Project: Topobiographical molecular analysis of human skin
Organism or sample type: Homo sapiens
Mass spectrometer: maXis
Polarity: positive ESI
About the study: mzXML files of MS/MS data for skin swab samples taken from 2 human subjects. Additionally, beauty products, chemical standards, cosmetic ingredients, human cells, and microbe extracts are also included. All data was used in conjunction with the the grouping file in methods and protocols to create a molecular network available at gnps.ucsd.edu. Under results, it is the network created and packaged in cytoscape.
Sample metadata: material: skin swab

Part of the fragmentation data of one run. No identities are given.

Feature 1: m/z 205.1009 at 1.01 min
203.058;8% 197.012;6% 192.989;6% 189.071;12% 188.071;100% 186.046;6% 185.047;8% 184.074;9%
181.966;9% 179.057;6% 170.064;6% 169.082;8% 163.943;8% 162.003;4% 159.089;20% 147.065;6%
146.060;47% 145.928;8% 145.082;7% 144.081;8% 143.995;7% 143.075;7% 142.092;7% 142.063;6%
137.986;7% 132.079;11% 130.064;12% 117.059;22% 116.063;6% 109.097;9% 95.082;7% 89.034;8%

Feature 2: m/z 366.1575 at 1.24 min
364.107;56% 327.162;54% 325.130;49% 243.098;100% 221.073;51% 209.079;41% 185.003;54% 179.038;64%
179.017;51%

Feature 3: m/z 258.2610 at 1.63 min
256.260;66% 247.145;69% 243.039;69% 241.984;69% 241.152;69% 240.159;66% 239.149;72% 236.877;72%
220.019;72% 219.942;86% 205.182;66% 204.104;66% 201.186;100% 193.003;72% 192.159;66% 187.169;100%
177.112;79% 163.143;69% 163.074;69% 162.996;66% 154.137;66% 141.086;83% 132.098;72% 125.098;79%
107.953;66% 103.077;79% 101.062;86% 97.067;79% 95.086;93%

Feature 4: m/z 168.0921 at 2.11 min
168.092;81% 166.146;11% 150.121;23% 149.117;100% 148.072;15% 147.030;13% 143.995;15% 140.063;13%
139.077;15% 132.115;16% 131.106;39% 123.969;13% 117.091;26%

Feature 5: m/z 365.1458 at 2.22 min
363.161;100% 357.115;55% 341.230;55% 299.029;48% 275.108;48% 209.068;60% 198.108;55% 197.046;55%
167.071;48% 166.099;60% 165.094;45% 157.038;57%

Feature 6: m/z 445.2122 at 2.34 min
442.405;9% 427.196;9% 425.348;10% 403.119;8% 395.140;10% 386.103;8% 385.247;8% 357.205;8%
266.149;11% 265.142;100% 265.000;8% 248.137;12% 247.130;19% 235.075;9% 229.121;6% 215.136;8%
211.111;8% 201.124;8% 183.118;10% 177.114;5% 158.071;11% 149.942;9% 145.102;7% 133.090;11%
131.083;8% 117.075;11% 89.054;8%

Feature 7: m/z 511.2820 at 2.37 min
493.302;74% 491.289;37% 481.216;50% 453.002;61% 451.152;55% 434.127;53% 423.129;50% 391.088;50%
369.105;53% 365.136;45% 355.096;50% 351.151;53% 329.081;63% 327.201;61% 309.820;55% 291.090;50%
288.038;50% 281.129;53% 268.129;61% 268.093;50% 258.960;50% 251.162;50% 251.118;100% 218.965;55%
189.149;50% 175.025;55% 137.063;53%

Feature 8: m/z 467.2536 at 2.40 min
467.248;100% 465.236;5% 451.205;6% 405.190;7% 311.187;7% 287.148;8% 283.154;6% 280.130;9%
248.002;8% 227.031;7% 204.923;8% 195.133;7% 192.131;7% 145.053;7% 139.044;8% 130.049;7%
106.029;7%

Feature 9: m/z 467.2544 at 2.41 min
465.133;96% 376.676;100% 314.104;83% 297.035;79% 267.127;83% 235.121;92% 217.080;92% 199.060;92%
193.083;79% 145.053;88%

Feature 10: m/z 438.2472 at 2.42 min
435.219;68% 415.200;84% 398.231;96% 375.157;88% 356.195;76% 344.164;96% 329.186;84% 294.034;88%
281.146;100%

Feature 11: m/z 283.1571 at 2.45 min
281.135;100% 267.130;39% 265.252;29% 265.140;85% 260.097;46% 253.075;32% 251.099;36% 247.241;44%
240.230;32% 240.169;32% 239.059;29% 209.079;32% 205.122;44% 193.139;37% 191.113;44% 181.087;39%
179.110;39% 177.160;32% 172.136;41% 169.939;32% 156.133;34% 154.053;37% 151.013;32% 148.047;36%
142.942;37% 139.145;39% 131.006;41% 125.138;34% 125.091;42% 123.125;36% 121.101;37% 112.989;32%
111.116;36% 107.088;36% 100.078;39% 98.067;34%

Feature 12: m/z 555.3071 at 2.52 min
553.588;38% 545.739;38% 523.231;38% 511.263;38% 477.298;28% 476.310;100% 476.036;42% 466.124;38%
461.180;46% 387.049;38% 371.113;26% 369.086;38% 368.968;42% 347.145;28% 343.097;34% 311.089;40%
286.165;50% 283.146;90% 279.176;38% 271.118;38% 267.091;44% 258.078;40% 226.160;42% 225.073;42%
207.075;40% 190.869;44% 185.954;42% 120.944;38% 97.030;40%

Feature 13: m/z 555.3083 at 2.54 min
537.023;58% 535.306;72% 497.134;58% 447.064;58% 423.150;61% 343.104;47% 337.115;39% 336.108;56%
325.166;100% 321.081;53% 313.164;64% 298.164;53% 285.127;53% 283.143;56% 278.097;61% 265.142;56%
263.074;53% 223.067;53% 213.152;53% 213.041;64% 201.093;53% 195.029;58% 185.036;56% 171.076;56%
120.079;58% 117.081;67%

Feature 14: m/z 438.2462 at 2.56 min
419.184;69% 366.265;79% 352.136;72% 320.098;72% 310.167;100% 280.130;72% 265.140;59% 264.091;79%
242.052;69% 210.087;79% 197.146;69% 197.082;76% 195.069;76% 193.105;72% 189.055;69% 157.011;83%
151.042;79% 128.062;66%

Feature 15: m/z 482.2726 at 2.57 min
480.737;85% 406.223;81% 383.198;96% 381.701;73% 346.081;81% 323.090;81% 315.116;100% 309.139;88%
303.058;81% 301.168;88% 300.120;88% 285.117;73% 238.066;88% 177.004;81% 155.091;85% 137.059;50%

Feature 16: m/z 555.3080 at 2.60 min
535.323;49% 521.823;59% 514.279;92% 467.151;54% 440.163;70% 385.149;35% 365.141;76% 343.152;49%
343.099;35% 337.109;100% 314.140;38% 309.163;51% 296.083;51% 293.132;54% 281.132;54% 267.145;54%
265.065;51% 235.206;54% 219.098;54% 215.067;51% 189.112;62% 181.054;41% 137.068;54% 136.076;70%
108.024;54%

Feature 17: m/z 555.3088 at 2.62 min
536.317;79% 535.309;46% 468.157;51% 453.104;46% 419.831;44% 397.059;56% 392.068;49% 391.056;44%
375.142;46% 359.139;46% 343.102;77% 337.104;37% 337.071;60% 325.098;49% 313.150;74% 309.132;46%
298.133;44% 293.210;51% 293.135;44% 284.124;44% 225.109;51% 219.071;53% 213.071;49% 181.049;100%
151.072;44% 140.042;53% 135.087;51%

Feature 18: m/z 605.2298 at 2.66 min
603.361;58% 603.203;69% 602.720;78% 602.222;75% 601.330;75% 587.361;56% 573.533;64% 497.924;53%
420.206;56% 420.121;58% 417.102;64% 365.135;100% 310.178;53% 292.132;58% 290.100;53% 272.030;64%
269.126;58% 265.146;83% 265.113;56% 249.113;50% 233.007;53% 223.061;56% 221.135;58% 220.102;67%
189.051;44% 187.086;72% 158.074;56% 133.089;53% 110.976;56%

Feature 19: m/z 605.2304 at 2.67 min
603.702;46% 602.709;41% 602.214;56% 599.634;36% 594.567;26% 579.203;29% 576.818;31% 541.197;24%
521.278;28% 519.156;26% 518.133;25% 460.037;28% 458.690;24% 431.154;26% 389.121;24% 367.145;25%
365.141;51% 337.108;24% 334.125;25% 310.122;32% 303.045;26% 293.091;25% 293.030;28% 291.113;24%
279.056;25% 267.122;42% 263.126;28% 251.116;53% 250.110;42% 249.111;100% 238.048;24% 204.079;25%
204.036;26% 199.071;29% 189.053;30% 131.085;32%

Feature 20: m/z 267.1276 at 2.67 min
265.146;8% 265.105;8% 251.113;4% 250.117;26% 249.111;100% 231.104;5% 221.150;4% 221.119;5%
221.079;4% 215.177;4% 210.118;4% 209.120;4% 204.078;5% 193.092;5% 189.060;4% 187.079;10%
161.096;4% 159.080;8% 157.064;9% 155.064;4% 152.050;4% 145.063;7% 144.059;6% 142.075;5%
141.074;5% 139.058;4% 131.050;13% 129.069;7% 128.062;16% 123.041;4% 117.092;4% 116.063;4%
115.055;11% 110.106;4% 107.086;4% 103.055;11%

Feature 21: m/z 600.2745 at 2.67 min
543.109;4% 523.245;4% 495.137;4% 429.661;4% 401.115;4% 395.073;4% 355.074;5% 327.133;4%
289.083;4% 268.127;20% 267.123;61% 251.128;11% 250.113;14% 249.112;100% 244.036;4% 241.143;5%
232.040;5% 231.117;4% 231.096;6% 219.097;5% 218.089;4% 216.080;4% 204.079;4% 203.068;8%
197.060;4% 191.083;5% 189.093;4% 189.058;4% 187.076;17% 173.092;4% 173.053;4% 169.064;4%
161.057;5% 159.080;7% 157.063;4% 147.050;5%

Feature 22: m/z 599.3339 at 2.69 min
595.363;16% 549.694;15% 424.217;14% 423.203;18% 418.171;15% 417.098;14% 413.060;14% 405.194;10%
365.139;20% 343.161;15% 338.112;15% 325.098;14% 289.067;23% 268.119;15% 267.123;53% 255.125;15%
251.125;14% 249.113;100% 248.861;14% 234.081;12% 204.072;11% 199.057;15% 187.081;29% 179.057;14%
174.064;14% 171.084;17% 167.071;16% 159.113;16% 159.084;16% 141.072;15% 107.047;17%

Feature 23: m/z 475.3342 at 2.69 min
443.142;91% 297.148;86% 277.150;91% 267.160;86% 227.121;95% 166.092;100%

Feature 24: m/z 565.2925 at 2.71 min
563.122;49% 546.301;33% 545.298;79% 520.611;62% 519.020;49% 508.089;59% 498.482;56% 483.133;62%
472.045;51% 448.233;49% 442.096;100% 423.039;49% 355.111;67% 338.116;49% 321.141;54% 302.097;49%
293.033;51% 267.158;72% 266.105;51% 263.087;54% 251.124;51% 249.121;51% 247.086;49% 193.080;49%
179.145;51%

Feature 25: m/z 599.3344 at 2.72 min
597.489;54% 597.362;43% 580.338;54% 579.349;94% 569.559;54% 513.274;57% 471.682;57% 471.117;66%
434.119;54% 417.150;51% 399.682;54% 399.098;60% 379.091;63% 356.075;54% 316.109;54% 289.067;100%
283.142;51% 273.156;54% 263.103;54% 231.099;66% 219.085;66% 215.087;69% 215.061;54% 201.127;57%
181.054;66% 147.062;54% 141.072;57% 133.085;54% 133.066;63% 131.081;57% 109.066;63% 101.058;54%

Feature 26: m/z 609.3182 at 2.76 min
609.310;100% 607.362;5% 607.224;7% 607.162;7% 606.377;11% 502.120;9% 480.049;8% 479.261;10%
461.150;11% 429.084;9% 386.130;8% 367.145;9% 366.132;6% 365.135;34% 342.911;7% 337.108;15%
323.148;7% 308.157;7% 303.048;40% 295.148;7% 293.135;7% 269.139;9% 268.155;8% 267.159;18%
265.139;9% 231.114;8% 218.853;10% 145.981;7% 107.051;8%

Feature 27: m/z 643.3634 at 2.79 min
641.105;80% 640.412;47% 623.369;100% 597.941;63% 543.576;73% 518.218;63% 508.681;63% 449.914;77%
396.050;73% 381.095;63% 379.122;67% 374.210;83% 369.120;67% 344.241;73% 292.033;63% 249.109;87%
181.047;70% 164.923;80% 160.014;93% 149.059;77% 111.041;70%

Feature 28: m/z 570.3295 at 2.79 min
534.203;51% 526.228;57% 487.087;62% 446.265;73% 434.993;70% 390.357;54% 333.170;51% 330.670;57%
329.987;54% 307.107;51% 307.083;54% 269.054;51% 267.119;57% 258.081;59% 249.114;100% 239.104;57%
230.987;54% 225.139;62% 205.043;95% 175.039;65% 174.082;59% 172.048;54% 123.081;73%

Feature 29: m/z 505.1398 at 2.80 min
505.134;100% 494.120;7% 465.202;6% 345.096;13% 321.117;5% 312.065;5% 311.141;6% 276.207;5%
265.058;5% 237.092;5% 233.074;5% 211.154;6% 209.154;5% 201.009;7% 191.142;7% 183.062;6%
181.051;5% 149.130;5% 147.047;6% 139.072;6% 137.056;5% 135.127;5% 133.101;6% 119.045;5%

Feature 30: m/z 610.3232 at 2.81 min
591.305;67% 591.246;74% 576.031;85% 429.978;70% 429.039;85% 365.124;63% 351.180;48% 323.158;100%
313.091;89% 303.093;74% 276.981;89% 269.035;74% 265.139;70% 263.094;74% 263.013;74% 224.093;78%
215.061;74% 195.058;85%

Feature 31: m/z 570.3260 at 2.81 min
554.314;40% 505.132;33% 455.672;36% 407.198;33% 361.165;50% 350.016;33% 292.159;34% 267.130;38%
251.135;31% 250.114;34% 249.115;100% 238.121;38% 223.073;34% 221.119;38% 219.103;40% 217.080;43%
201.110;33% 151.077;45% 151.045;34% 136.078;33%

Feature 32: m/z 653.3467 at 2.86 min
650.369;40% 632.371;50% 582.274;58% 574.133;40% 569.564;42% 482.111;56% 388.102;42% 347.076;48%
338.105;33% 337.103;100% 331.046;40% 313.094;29% 298.064;40% 267.147;44% 261.960;48% 226.079;42%
200.947;42% 199.069;42% 165.053;40% 103.041;42%

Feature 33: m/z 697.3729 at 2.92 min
694.428;92% 693.408;52% 677.376;56% 537.148;80% 536.130;76% 535.150;60% 533.146;60% 495.163;76%
455.260;80% 452.245;76% 436.164;80% 435.230;80% 433.092;76% 393.202;80% 389.144;88% 369.214;68%
351.186;52% 345.109;56% 339.181;92% 287.148;100% 276.012;100% 268.165;80% 217.057;88% 207.043;80%
206.080;88% 182.049;96% 178.164;92%

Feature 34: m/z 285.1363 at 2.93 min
283.151;44% 283.117;93% 267.163;49% 267.121;44% 265.090;46% 253.143;42% 253.046;51% 247.089;42%
235.139;60% 229.223;44% 219.012;49% 213.161;53% 207.135;44% 207.106;60% 196.065;49% 195.178;46%
184.142;56% 181.122;56% 177.162;40% 172.050;46% 169.090;53% 153.129;100% 145.118;51% 139.119;53%
137.091;53% 137.061;65% 131.863;53% 125.099;49% 125.020;49% 122.097;46% 121.103;56% 113.032;49%
109.068;49% 103.074;37%

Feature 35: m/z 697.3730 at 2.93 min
695.416;30% 694.415;100% 694.172;44% 693.426;40% 625.004;49% 614.191;54% 563.842;47% 537.097;51%
526.657;47% 467.465;49% 452.097;44% 433.232;42% 422.246;72% 416.137;47% 335.180;49% 327.000;47%
325.195;44% 221.144;44% 209.149;51% 203.060;49% 201.040;58% 177.112;58% 152.100;47% 137.061;54%
135.078;44%

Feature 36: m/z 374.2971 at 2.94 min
372.163;40% 356.289;35% 355.077;33% 333.090;42% 319.107;42% 315.064;40% 311.089;48% 310.027;42%
285.117;40% 247.161;44% 245.049;48% 243.223;40% 234.137;40% 221.093;48% 212.176;33% 211.168;75%
210.158;79% 209.150;62% 202.076;46% 193.159;40% 191.036;42% 175.146;100% 173.087;35% 147.047;52%
137.091;46% 134.100;54% 129.047;40% 126.090;48% 119.086;46% 109.101;44% 103.055;40% 95.084;46%

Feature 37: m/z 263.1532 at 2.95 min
261.153;7% 261.130;22% 261.106;10% 247.086;7% 246.141;28% 245.138;92% 235.060;14% 228.134;10%
227.164;12% 227.129;80% 220.078;9% 209.154;17% 191.102;7% 191.036;7% 190.115;7% 189.112;55%
182.106;7% 173.132;10% 172.104;18% 171.102;100% 171.004;7% 161.072;9% 155.096;7% 155.069;8%
153.093;23% 143.106;16% 128.999;8% 126.103;9% 125.980;7% 125.096;47% 116.064;6% 111.081;6%
109.099;6% 107.085;12% 100.991;6% 97.103;12%

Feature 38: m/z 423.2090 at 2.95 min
387.184;9% 372.209;9% 371.723;9% 356.160;14% 355.149;28% 290.083;9% 283.029;14% 263.133;12%
237.111;14% 233.118;16% 231.078;9% 204.079;9% 201.091;8% 193.087;30% 189.093;8% 185.116;11%
181.096;9% 177.098;8% 173.098;8% 169.080;8% 168.076;11% 167.070;100% 165.094;10% 165.035;9%
164.076;8% 163.077;11% 161.060;9% 157.066;8% 155.059;9% 151.040;9% 137.060;9% 130.083;9%
124.052;9% 123.043;16% 122.038;15% 121.101;8%

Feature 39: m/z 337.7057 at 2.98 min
336.204;14% 335.128;16% 330.692;15% 330.197;35% 329.692;32% 329.184;100% 327.137;15% 320.225;15%
319.203;16% 318.688;18% 318.198;16% 307.170;17% 303.155;17% 284.194;21% 282.167;15% 276.154;15%
271.116;16% 267.085;15% 266.163;15% 254.139;41% 251.086;15% 232.137;18% 225.067;15% 217.068;15%
210.115;17% 189.109;21% 189.044;19% 178.119;17% 177.110;25% 173.077;15% 171.024;15% 166.092;18%
159.118;18% 155.098;18% 133.085;18% 127.076;18%

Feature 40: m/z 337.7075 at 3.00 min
336.187;31% 335.182;31% 335.118;34% 329.688;77% 329.190;100% 320.074;36% 310.092;31% 285.156;38%
277.137;43% 273.110;34% 272.119;43% 269.068;34% 258.119;38% 255.170;33% 254.155;41% 248.999;31%
232.131;48% 219.124;34% 219.059;41% 177.107;31% 175.144;31% 173.022;34% 166.089;44% 153.090;33%
144.075;48% 97.069;33%
